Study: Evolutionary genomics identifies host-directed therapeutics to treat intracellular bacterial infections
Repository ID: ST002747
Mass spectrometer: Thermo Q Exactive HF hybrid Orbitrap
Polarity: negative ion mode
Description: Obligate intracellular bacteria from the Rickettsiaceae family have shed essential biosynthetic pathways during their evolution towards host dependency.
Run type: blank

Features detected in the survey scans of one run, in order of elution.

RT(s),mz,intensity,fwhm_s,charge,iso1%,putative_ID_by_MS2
78,288.9002,7.1e5,2,-,-,
78,248.9603,6.7e5,2,-,-,
78,393.8937,6.7e5,2,-,-,
78,402.8847,6.3e5,2,-,-,
78,311.1688,3.5e7,4,1,18,
78,68.9957,3.1e7,1,1,1,
78,112.9643,6.1e6,2,-,-,
78,112.9901,3.9e6,2,-,-,
78,112.9914,1.8e6,2,3,10,
78,343.8934,9.1e5,3,-,-,
79,242.1762,2.5e6,2,1,14,C13H24NO3-
79,297.1530,2.6e7,3,1,18,C16H25O3S-
79,293.1429,2.1e6,2,1,14,
79,609.3293,6.7e5,2,1,38,
79,133.9917,9.2e5,2,-,-,C3H4NO3S-
80,137.0244,5.4e6,2,1,7,C7H5O3-
80,131.0713,8.6e5,3,-,-,
81,236.0963,9.2e6,2,1,9,C9H18NO4S-
81,157.0506,5.2e6,2,1,8,
81,152.9863,2.4e6,1,-,-,C3H5O5S-
81,201.1133,1.3e6,2,1,11,Sebacic acid; C10H18O4 [M-H]-
81,309.1532,7.4e5,3,1,19,C17H25O3S-
81,251.0960,7.0e5,2,-,-,C10H19O5S-
81,113.0607,6.9e5,2,-,-,
81,143.0349,1.6e6,2,-,-,C6H7O4-
82,187.0976,8.1e6,2,1,9,Azelaic acid; C9H16O4 [M-H]-
82,196.0108,8.3e5,2,-,-,
82,129.0193,8.7e6,1,1,5,
82,173.0819,7.3e6,2,1,8,Suberic acid; C8H14O4 [M-H]-
82,115.0037,3.4e6,2,-,-,C4H3O4-
82,84.9512,2.5e6,2,-,-,
82,165.0193,2.2e6,2,1,7,
82,181.9918,2.0e6,2,1,7,
82,169.0667,9.4e5,2,-,-,
82,85.0295,8.5e5,2,-,-,
82,171.0121,6.2e6,2,1,7,
82,207.0122,4.0e6,2,1,11,C10H7O3S-
82,186.1136,1.8e6,2,1,9,
82,180.0336,1.4e6,2,1,6,C5H10NO4S-
82,144.9918,1.3e6,2,-,-,
82,159.0663,1.3e6,2,1,6,
82,145.0506,1.2e6,2,-,-,
82,127.0012,8.9e5,2,-,-,
83,236.0785,2.7e6,2,1,7,
83,82.9542,1.5e6,4,-,-,
83,61.9883,1.5e6,2,-,-,
83,95.0251,9.2e5,2,-,-,C4H3N2O-
83,148.0706,3.0e6,2,1,9,
84,61.9883,2.2e6,1,-,-,
85,91.0038,9.6e6,2,-,-,
85,336.8589,7.2e5,7,-,-,
85,61.9883,2.3e6,2,-,-,
86,146.9386,2.7e6,16,-,-,
86,241.8990,1.1e6,5,-,-,
86,207.9186,5.9e5,8,-,-,
87,214.8800,1.4e6,6,-,-,
88,91.0037,1.0e7,7,-,-,
88,61.9883,2.0e6,2,-,-,
89,187.8610,6.7e5,8,-,-,
93,137.0356,1.2e6,19,-,-,C6H5N2O2-
93,116.9285,6.2e5,7,-,-,
94,61.9883,1.2e6,2,-,-,
95,91.0038,9.1e6,2,-,-,
97,91.0037,1.0e7,4,-,-,
98,61.9883,1.3e6,2,-,-,
98,165.0192,1.1e6,16,-,-,C8H5O4-
100,61.9883,2.7e6,2,-,-,
100,159.0662,1.1e6,8,-,-,C7H11O4-
100,82.9542,1.1e6,8,-,-,
101,91.0037,8.9e6,3,-,-,
102,61.9882,1.2e7,2,-,-,
102,207.9186,8.1e5,41,-,-,
103,214.8800,3.9e6,6,-,-,
103,216.8770,1.2e6,26,1,2,
104,61.9882,2.3e7,2,-,-,
104,91.0037,1.2e7,6,-,-,
104,224.9088,1.1e6,37,-,-,
104,129.0193,9.4e5,8,1,7,C5H5O4-
105,241.9678,6.5e5,7,-,-,
105,61.9882,3.9e7,2,-,-,
108,61.9882,4.6e7,3,-,-,
110,124.9839,9.2e5,12,-,-,
111,91.0037,1.1e7,7,-,-,
111,61.9882,4.7e7,6,-,-,
112,241.8304,6.7e5,16,-,-,
114,241.8990,5.4e7,32,-,-,
114,61.9882,4.8e7,4,-,-,
114,91.0037,1.2e7,22,-,-,
114,195.9060,3.8e6,33,-,-,
114,243.8986,2.9e6,32,-,-,
114,245.8947,1.2e6,31,-,-,
116,61.9883,4.4e7,3,-,-,
117,61.9882,4.4e7,3,-,-,
119,61.9883,4.2e7,2,-,-,
120,145.0506,1.2e6,13,-,-,C6H9O4-
121,61.9882,4.3e7,1,1,0,
121,239.9037,3.5e6,32,-,-,
124,61.9882,4.6e7,5,-,-,
124,158.0509,3.0e6,8,1,4,
124,242.8996,9.9e5,32,-,-,
124,103.9200,9.4e5,33,-,-,
124,248.9218,8.0e5,33,-,-,
124,221.0466,5.9e5,8,-,-,
125,61.9882,4.8e7,1,-,-,
125,146.9659,3.1e6,29,-,-,
126,61.9882,4.4e7,2,-,-,
126,61.9883,4.7e7,2,-,-,
128,61.9882,4.7e7,2,-,-,
129,61.9883,4.9e7,2,-,-,
130,240.9022,2.4e6,32,-,-,
130,336.8792,1.6e6,30,-,-,
130,241.9683,6.1e5,6,-,-,
131,61.9883,5.1e7,4,-,-,
134,61.9883,3.7e7,3,-,-,
136,91.0038,1.0e7,3,-,-,
140,171.0121,9.2e5,8,1,8,C7H7O3S-
141,187.8610,6.6e5,9,-,-,
142,91.0037,1.1e7,3,-,-,
142,61.9883,4.8e6,4,-,-,
143,91.0037,9.8e6,1,-,-,
144,61.9883,3.0e6,2,-,-,
146,61.9883,3.1e6,3,-,-,
148,135.0106,8.6e5,5,-,-,
149,61.9883,2.8e6,4,-,-,
150,91.0037,1.0e7,2,-,-,
153,104.0209,7.8e5,2,-,-,
154,61.9883,2.6e6,2,-,-,
154,135.0106,1.3e6,6,-,-,
155,91.0037,1.1e7,7,-,-,
155,135.0106,1.5e6,4,-,-,
155,104.0209,1.1e6,4,-,-,
158,61.9883,2.6e6,4,-,-,
160,61.9883,2.6e6,6,-,-,
160,131.0349,1.1e6,8,-,-,
160,89.0052,9.0e5,17,-,-,
163,135.0106,1.6e6,11,-,-,
163,131.0349,1.1e6,10,1,6,
166,61.9883,2.7e6,10,-,-,
166,91.0037,1.1e7,5,-,-,
166,151.0227,9.1e5,15,-,-,
168,104.0211,1.3e6,2,-,-,
169,133.0121,1.2e6,33,-,-,
169,203.0213,6.6e5,28,-,-,
170,105.0172,3.3e6,33,-,-,
170,104.0209,1.6e6,9,-,-,
170,89.0245,9.5e5,3,-,-,
171,205.0140,3.8e6,28,-,-,
171,204.0177,2.7e6,29,-,-,
171,151.0227,1.0e6,18,-,-,
171,248.0247,6.7e5,25,-,-,
173,249.0211,6.7e5,28,-,-,
173,89.0052,1.0e6,31,-,-,
173,91.0037,1.1e7,6,-,-,
175,183.0823,3.7e7,24,1,10,
175,289.1069,6.3e5,22,-,-,
175,139.0925,9.0e5,18,-,-,
175,182.0761,7.6e5,24,-,-,
175,61.9883,2.3e6,4,-,-,
175,227.0894,1.5e6,14,1,11,
176,367.1721,1.3e6,13,1,20,
178,104.0209,1.3e6,5,-,-,
178,133.9917,1.6e6,34,-,-,C3H4NO3S-
179,91.0037,1.0e7,8,-,-,
180,61.9883,2.1e6,3,-,-,
181,135.0107,1.5e6,7,-,-,
183,104.0209,1.0e6,2,-,-,
183,61.9883,2.1e6,6,-,-,
185,104.0209,9.8e5,2,-,-,
186,104.0210,7.7e5,1,-,-,
187,104.0209,7.7e5,1,-,-,
188,91.0037,9.8e6,5,-,-,
190,152.0023,6.4e5,37,-,-,C3H6NO4S-
190,91.0037,9.6e6,3,-,-,
190,61.9883,2.2e6,3,-,-,
190,104.0209,6.4e5,4,-,-,
191,120.0604,1.3e6,2,-,-,
192,120.0604,2.0e6,1,-,-,
193,120.0604,2.5e6,1,-,-,
195,91.0037,1.0e7,9,-,-,
195,61.9883,2.2e6,5,-,-,
196,120.0604,4.8e6,3,-,-,
197,61.9883,2.0e6,1,-,-,
198,61.9883,1.9e6,1,-,-,
198,120.0604,6.9e6,3,-,-,
201,101.0436,8.1e5,5,-,-,
201,119.0541,5.9e5,8,-,-,
203,61.9883,2.1e6,7,-,-,
204,120.0604,1.0e7,10,1,4,
204,119.0541,6.9e5,8,-,-,
205,101.0436,9.0e5,4,-,-,
206,61.9883,1.9e6,4,-,-,
206,101.0436,8.1e5,1,-,-,
207,91.0037,1.0e7,6,-,-,
209,91.0037,9.9e6,3,-,-,
209,112.9856,5.8e6,8,-,-,
211,137.0356,5.8e5,14,1,7,C6H5N2O2-
214,91.0037,9.7e6,2,-,-,
214,89.0245,4.9e6,3,-,-,
215,61.9883,1.8e6,6,-,-,
217,61.9883,1.7e6,3,-,-,
